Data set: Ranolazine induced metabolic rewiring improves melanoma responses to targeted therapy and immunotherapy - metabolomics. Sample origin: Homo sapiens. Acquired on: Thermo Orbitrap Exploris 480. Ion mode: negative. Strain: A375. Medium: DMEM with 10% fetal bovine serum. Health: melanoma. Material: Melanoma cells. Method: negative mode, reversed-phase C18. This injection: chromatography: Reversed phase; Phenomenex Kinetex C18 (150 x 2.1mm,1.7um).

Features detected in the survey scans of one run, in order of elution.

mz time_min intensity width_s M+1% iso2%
146.966 3.54 8.9e4 9 - -
112.986 3.55 5.8e5 5 - -
116.972 3.55 2.5e5 22 - -
118.970 3.55 1.1e5 18 - -
145.052 3.56 5.7e5 1 - -
65.015 3.56 3.7e5 1 - -
157.052 3.56 2.3e5 1 - -
171.067 3.56 1.6e5 1 - -
347.094 3.57 6.5e4 11 - -
367.244 3.58 1.7e5 17 - -
392.309 3.58 9.5e4 19 - -
94.925 3.58 9.2e4 14 - -
865.572 3.58 2.3e5 11 - -
366.222 3.58 9.5e4 14 - -
389.326 3.58 7.0e4 4 - -
487.268 3.58 5.8e4 14 - -
214.859 3.58 5.6e4 5 - -
276.054 3.59 8.7e4 18 - -
431.338 3.60 1.8e5 3 32 -
366.269 3.60 5.9e5 19 10 -
512.362 3.60 4.7e5 26 - -
407.293 3.60 1.8e5 2 29 45
160.938 3.60 8.2e4 11 - -
866.575 3.60 5.4e4 4 - -
216.854 3.61 3.3e5 9 - -
92.928 3.61 1.3e5 20 - -
256.997 3.61 7.9e4 8 - -
477.359 3.61 7.7e4 2 - -
134.897 3.61 6.5e4 1 - -
501.416 3.61 1.1e5 5 43 -
342.173 3.61 6.1e4 11 - -
477.372 3.62 1.7e5 5 26 27
217.854 3.63 8.5e4 7 - -
277.051 3.64 3.3e5 19 - -
161.914 3.64 2.6e5 20 - -
137.892 3.64 2.2e5 10 - -
156.945 3.64 1.5e5 13 - -
70.816 3.64 6.2e4 2 - -
419.151 3.64 2.7e5 12 19 45
341.223 3.64 2.6e5 3 20 29
757.657 3.64 2.2e5 3 51 15
641.573 3.64 2.1e5 3 43 -
523.350 3.64 1.5e5 4 34 -
401.141 3.64 7.3e4 10 - -
68.174 3.64 7.0e4 3 - -
383.190 3.64 6.1e4 2 - -
567.536 3.65 5.1e5 2 39 6
319.241 3.65 4.7e5 2 21 29
445.372 3.65 4.4e5 3 32 -
159.939 3.65 3.5e5 14 12 -
589.518 3.65 1.8e5 2 36 -
329.270 3.65 1.8e5 3 22 -
589.469 3.65 1.6e5 3 36 -
134.897 3.65 8.6e4 3 - -
423.182 3.65 5.5e4 3 - -
171.067 3.65 2.2e5 1 - -
345.282 3.65 6.3e4 2 - -
159.942 3.68 6.4e4 14 - -
87.009 3.68 4.9e5 6 - -
879.636 3.69 1.0e5 2 61 -
153.869 3.69 8.2e4 3 - -
155.866 3.69 5.9e4 4 - -
132.900 3.69 3.6e5 3 - -
713.300 3.69 3.3e5 2 49 14
309.280 3.69 2.7e5 2 25 -
658.360 3.69 1.9e5 2 40 -
642.373 3.69 9.7e4 2 40 -
215.033 3.69 7.8e4 5 - -
158.871 3.69 5.2e4 6 - -
114.020 3.70 1.6e5 3 - -
114.949 3.70 9.5e4 12 - -
92.025 3.72 6.8e5 2 - -
88.004 3.72 4.6e5 4 - -
157.051 3.72 3.4e5 4 - -
68.014 3.72 1.9e5 1 - -
441.263 3.72 5.3e4 5 - -
273.075 3.72 5.1e4 11 - -
87.009 3.72 5.2e5 1 - -
276.058 3.72 6.4e4 11 - -
84.028 3.73 2.1e5 6 - -
100.004 3.73 1.1e5 8 - -
99.020 3.73 8.3e4 1 - -
183.067 3.73 5.6e4 2 - -
229.067 3.73 7.0e4 15 - -
128.010 3.74 5.2e5 22 - -
201.958 3.74 1.0e5 3 - -
593.373 3.74 2.7e5 6 - -
210.044 3.74 1.7e5 2 - -
143.035 3.74 1.1e5 3 - -
281.249 3.74 7.4e4 8 - -
237.098 3.74 7.0e4 5 - -
248.080 3.74 5.8e4 3 - -
305.197 3.75 6.9e5 5 - -
87.009 3.75 6.7e5 3 - -
173.046 3.75 5.9e5 4 - -
790.538 3.75 4.8e5 3 - -
701.594 3.75 3.8e5 4 - -
245.103 3.75 3.1e5 4 - -
285.083 3.75 2.5e5 4 - -
288.073 3.75 2.2e5 3 - -
425.185 3.75 2.0e5 6 - -
750.535 3.75 1.9e5 3 - -
467.287 3.75 1.7e5 6 - -
365.164 3.75 1.6e5 5 - -
366.223 3.75 1.4e5 2 - -
403.325 3.75 1.3e5 3 - -
453.271 3.75 1.3e5 3 - -
785.670 3.75 1.3e5 4 - -
259.119 3.75 1.2e5 4 - -
287.114 3.75 1.2e5 3 - -
890.585 3.75 1.2e5 2 - -
351.252 3.75 1.2e5 3 - -
570.466 3.75 1.2e5 3 44 -
99.926 3.75 1.1e5 13 - -
207.106 3.75 1.1e5 4 - -
329.270 3.75 1.1e5 3 - -
200.986 3.75 1.1e5 4 - -
775.550 3.75 1.0e5 5 - -
271.119 3.75 9.8e4 3 - -
535.403 3.75 9.5e4 6 - -
376.279 3.75 9.3e4 3 - -
645.451 3.75 9.3e4 2 - -
175.080 3.75 8.3e4 6 - -
329.288 3.75 7.7e4 2 - -
367.358 3.75 7.6e4 3 - -
669.299 3.75 7.3e4 4 - -
344.175 3.75 6.2e4 6 - -
287.150 3.75 6.0e4 4 - -
317.124 3.75 6.0e4 5 - -
174.887 3.75 5.9e4 2 - -
244.083 3.75 5.8e4 2 - -
241.074 3.75 5.6e4 5 - -
351.221 3.75 5.3e4 1 - -
80.975 3.75 5.3e4 4 - -
111.009 3.75 5.2e4 2 - -
888.568 3.75 5.2e4 4 - -
168.034 3.75 2.8e5 2 - -
227.399 3.75 2.4e5 3 - -
404.310 3.75 1.7e5 3 - -
229.108 3.75 1.2e5 4 - -
217.072 3.75 1.1e5 3 - -
102.020 3.75 8.8e4 2 - -
97.066 3.75 8.6e4 5 - -
91.004 3.75 7.4e4 1 - -
158.082 3.75 7.2e4 4 - -
289.129 3.75 7.2e4 3 - -
104.954 3.75 6.6e4 4 - -
699.497 3.75 6.1e4 3 - -
275.114 3.75 6.0e4 5 - -
367.215 3.75 5.8e4 6 - -
671.466 3.75 5.2e4 3 - -
78.986 3.76 2.3e5 1 - -
421.309 3.76 1.5e5 3 - -
273.098 3.76 1.4e5 4 - -
273.134 3.76 1.2e5 4 - -
189.040 3.76 1.1e5 5 - -
229.072 3.76 1.1e5 3 - -
221.082 3.76 9.9e4 3 - -
315.145 3.76 8.9e4 4 - -
227.093 3.76 8.9e4 3 - -
557.418 3.76 8.1e4 3 - -
231.124 3.76 7.8e4 3 - -
643.434 3.76 6.8e4 2 - -
229.916 3.76 6.6e4 2 - -
245.067 3.76 6.5e4 5 - -
597.368 3.76 6.4e4 2 - -
112.955 3.76 6.1e4 2 - -
407.266 3.76 5.6e4 3 - -
345.155 3.76 5.2e4 5 - -
301.166 3.76 5.2e4 4 - -
113.061 3.76 5.1e4 6 - -
864.569 3.76 5.8e5 2 33 -
761.534 3.76 4.7e5 2 41 -
72.993 3.76 4.6e5 7 - -
128.035 3.76 4.2e5 2 - -
468.136 3.76 4.1e5 2 25 -
231.087 3.76 3.3e5 3 - -
103.004 3.76 3.1e5 4 - -
673.482 3.76 2.6e5 2 37 -
154.966 3.76 2.4e5 12 - -
889.581 3.76 2.1e5 2 - -
129.019 3.76 1.7e5 9 - -
116.035 3.76 1.5e5 2 - -
298.070 3.76 1.3e5 3 - -
594.377 3.76 1.3e5 4 - -
375.584 3.76 1.1e5 1 - -
243.087 3.76 1.1e5 2 - -
170.007 3.76 1.0e5 3 - -
159.030 3.76 1.0e5 3 - -
202.047 3.76 9.7e4 1 - -
83.058 3.76 9.5e4 2 - -
213.077 3.76 9.2e4 3 - -
203.093 3.76 8.6e4 3 - -
484.131 3.76 8.5e4 2 - -
215.056 3.76 8.3e4 4 - -
259.082 3.76 7.5e4 3 - -
169.051 3.76 7.0e4 5 - -
883.535 3.76 6.6e4 2 - -
800.546 3.76 6.3e4 1 - -
418.344 3.76 6.2e4 7 - -
